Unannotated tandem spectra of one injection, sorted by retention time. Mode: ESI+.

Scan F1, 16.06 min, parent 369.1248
strong (>30%): 327.1222
medium (5-30%): 247.2265 291.2069 328.1905 351.3705
weak (<5%): 165.0638 215.1784 257.2709 267.2721 285.1052 299.1488 301.2336 309.1680 313.1783 323.3737 335.3766 337.3801

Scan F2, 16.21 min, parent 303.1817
strong (>30%): 135.0806 149.0600
medium (5-30%): 98.9575 144.0402 149.0968 191.1440 201.1251 215.1428 219.1274 220.2655 229.1565 243.1696 271.0128 285.2209 286.9108

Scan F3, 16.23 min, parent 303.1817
strong (>30%): 247.2678 285.3278
medium (5-30%): 123.0467 135.0195 149.1049 203.2350 205.2577 219.0705 229.1602 245.2751 257.3253 259.3215 261.1783 267.2987
weak (<5%): 125.0851 137.1251 215.1321 255.2190

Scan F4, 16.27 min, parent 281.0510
strong (>30%): 263.2242
medium (5-30%): 123.0917 223.1878 245.2860 264.3165
weak (<5%): 109.0452 137.0471 149.1916 163.1492 165.1497 179.1451 193.1601 205.2077 207.1685 211.2005 225.0523 246.2473 253.2629

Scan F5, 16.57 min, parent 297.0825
strong (>30%): 219.0952 279.1881 281.0168
medium (5-30%): 181.1180 193.0674 261.3219
weak (<5%): 109.1165 111.0565 137.1007 149.1561 151.1958 177.0857 179.2075 183.0614 205.1476 233.2906 237.1648 265.3173

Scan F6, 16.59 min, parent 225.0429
strong (>30%): 207.0963
medium (5-30%): 82.8968 123.1360 127.0521 137.1477 147.0902 151.0787 165.0900 169.1357 189.2166 209.0234
weak (<5%): 85.0054 123.8929 135.0812 140.9561 182.9688 197.0901 211.0411

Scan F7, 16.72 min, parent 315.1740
strong (>30%): 116.9925
medium (5-30%): 193.0614 195.0352 297.1388
weak (<5%): 120.9648 219.0933 237.1467

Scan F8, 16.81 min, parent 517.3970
strong (>30%): 431.3367 517.3973
medium (5-30%): 363.2739 388.2823 461.3344 487.3983
weak (<5%): 128.9538 140.1075 362.2666 363.1747 364.2825 390.2997 443.3336 444.3430 445.3571 499.3758

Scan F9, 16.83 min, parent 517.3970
strong (>30%): 431.3895 487.4715
medium (5-30%): 362.4318 364.3746 461.4059 499.4471
weak (<5%): 360.2779 377.3753 388.4436 390.4156 432.3730 433.0395 435.4542 444.4873 488.4485 500.3972

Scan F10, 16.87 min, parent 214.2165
strong (>30%): 114.1231 156.1785 158.1429 161.1714 195.8925 197.1147
medium (5-30%): 72.0201 123.0698 133.1360 135.9728 137.1206 138.0488 140.8513 147.1945 168.1712 170.1344 171.0094 187.1350

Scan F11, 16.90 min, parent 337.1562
strong (>30%): 337.1557
medium (5-30%): 95.0845 109.1009 121.1018 123.1165 135.0805 149.0960 319.2642
weak (<5%): 149.0601 149.1325 151.1479 166.8342 199.0692 221.1123 257.8026 280.0618 286.0482 291.2635

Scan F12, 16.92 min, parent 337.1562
strong (>30%): 319.2674
medium (5-30%): 123.0924 137.0588 141.0035 177.1523 189.1398 207.2235 215.1561 221.2516 239.1460 253.1953 263.2700 265.2257 277.1818 279.2411 281.2206 291.2785 293.3384

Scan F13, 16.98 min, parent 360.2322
strong (>30%): 300.8432 342.4057
medium (5-30%): 147.1289 170.1800 207.1815 222.2380 230.2227 241.0164 256.2306 289.2663 297.3669 305.3065 315.2728 316.1605 317.3589 325.2998 343.4195 344.2030

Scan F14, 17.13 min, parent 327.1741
strong (>30%): 207.0878 251.0663 309.1812
medium (5-30%): 104.9882 149.0417 175.0446 205.1035 249.2148 267.2113 284.3242 310.2617
weak (<5%): 169.1204 177.1530 183.0735 223.1858 253.2751 269.2160 299.2975

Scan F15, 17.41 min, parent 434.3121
strong (>30%): 323.0211 375.2561 376.3643 379.2629 416.4082 417.2607
medium (5-30%): 291.1111 313.1717 322.0527 324.0067 349.1967 350.1031 374.3022 388.3491 390.2385 391.2506 399.3657 402.3737

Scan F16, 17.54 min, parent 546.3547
strong (>30%): 184.0045 528.4531 529.5036
weak (<5%): 184.9279 208.0277 335.3492 351.0664 359.8358 441.4980 459.3275 461.1181 483.4250 485.3338 487.3160 488.4957 501.5318 503.3793 511.6030

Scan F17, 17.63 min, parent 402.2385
strong (>30%): 318.2995 384.4018 385.3161
medium (5-30%): 139.0568 197.1775 198.2013 230.2372 231.1758 283.3292 302.0155 317.0750 339.2769 343.1515 344.3336 346.0260 356.4281 357.2461 358.2444

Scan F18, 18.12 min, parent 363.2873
strong (>30%): 307.2075 345.2280
medium (5-30%): 106.9958 109.1190 123.0221 163.0905 177.0619 187.1521 191.0638 195.1169 205.1173 241.2132 247.1630 263.2580 265.1597 305.2520 321.2588 346.3687

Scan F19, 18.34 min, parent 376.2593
strong (>30%): 293.1716 358.3815 359.2869
medium (5-30%): 165.0237 222.0700 236.2604 237.1705 248.2457 273.2017 294.2806 302.3715 303.2541 319.0793 320.2793 334.2698 341.1718 360.2586 366.8807

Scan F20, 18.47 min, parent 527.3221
strong (>30%): 191.0740 398.2859 454.3004 509.3748 510.4292
medium (5-30%): 342.3689 422.4292 467.3320 469.4256 484.4529
weak (<5%): 132.8656 149.1125 180.1819 255.1042 443.3587 464.3677 482.2822 492.5732

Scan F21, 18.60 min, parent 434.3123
strong (>30%): 322.9540 416.3936 417.4432
medium (5-30%): 137.1503 169.1015 220.1983 224.1575 235.2006 306.3677 313.3144 322.0022 323.9719 325.0388 371.2364 376.3684 389.3008 392.2485 403.3594

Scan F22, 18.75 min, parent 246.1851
strong (>30%): 147.0221 176.0902 190.1068 228.2634
medium (5-30%): 123.1035 124.1463 142.8613 160.9926 162.1703 186.0107 189.1360 200.0484 201.1490 204.9376 206.0085 229.1255
weak (<5%): 136.0906

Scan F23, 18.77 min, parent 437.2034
strong (>30%): 392.3368 419.3031 437.2042
medium (5-30%): 149.0141 169.0327 283.1579 295.1413 325.0862 339.2453 349.2950 377.3307 379.3261 391.3242 401.3576 420.3445
weak (<5%): 341.2853 351.3530 418.4830

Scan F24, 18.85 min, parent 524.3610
strong (>30%): 184.0733
medium (5-30%): 185.0769 186.0776
weak (<5%): 104.1067 506.3510 524.3660

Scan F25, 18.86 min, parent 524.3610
strong (>30%): 184.0122 506.4119
medium (5-30%): 184.9861 185.9974 507.4808
weak (<5%): 124.9601 339.4083 479.4951 496.3900 497.3683 504.4843

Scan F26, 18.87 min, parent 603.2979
strong (>30%): 104.1068 459.2481
medium (5-30%): 146.9817 313.2741
weak (<5%): 95.0855 415.2188 486.2738 518.3210

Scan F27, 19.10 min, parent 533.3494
strong (>30%): 392.3107 515.3915
medium (5-30%): 193.1181 195.0966 313.0859 391.3333 407.3915 449.3858 457.2986 459.2125 473.4412 475.2485 477.2742 487.2115 501.6876 516.6233 524.8737
weak (<5%): 446.4853

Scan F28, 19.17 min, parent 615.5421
strong (>30%): 615.5417
medium (5-30%): 140.1434 476.4069 503.4170
weak (<5%): 141.1462 348.2863 364.2810 390.2982 460.4121 461.4155 475.4004 486.4294 501.4214 502.4198

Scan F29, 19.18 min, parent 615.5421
strong (>30%): 476.4819 503.5005
medium (5-30%): 460.4985 477.5565 502.5453 504.5057 598.4548
weak (<5%): 140.1599 348.3574 364.3597 475.5254 498.4333 519.4760 557.5355 570.5626 597.5911 607.2488

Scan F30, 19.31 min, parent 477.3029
strong (>30%): 419.3182 420.3430 421.2880
medium (5-30%): 364.3363 365.2684 416.3213 434.3810 459.3974
weak (<5%): 199.0051 211.0710 250.1363 292.1789 415.3690 417.3866 433.3795 441.5183 460.4565 469.2365

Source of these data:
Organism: Homo sapiens
Mass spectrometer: LTQ Orbitrap Velos
Time: 0 hours
Treatment: MERS-CoV delta16 mutant infection
Material: Calu-3 2B4 cells
Method: lipidomics, positive mode
Title: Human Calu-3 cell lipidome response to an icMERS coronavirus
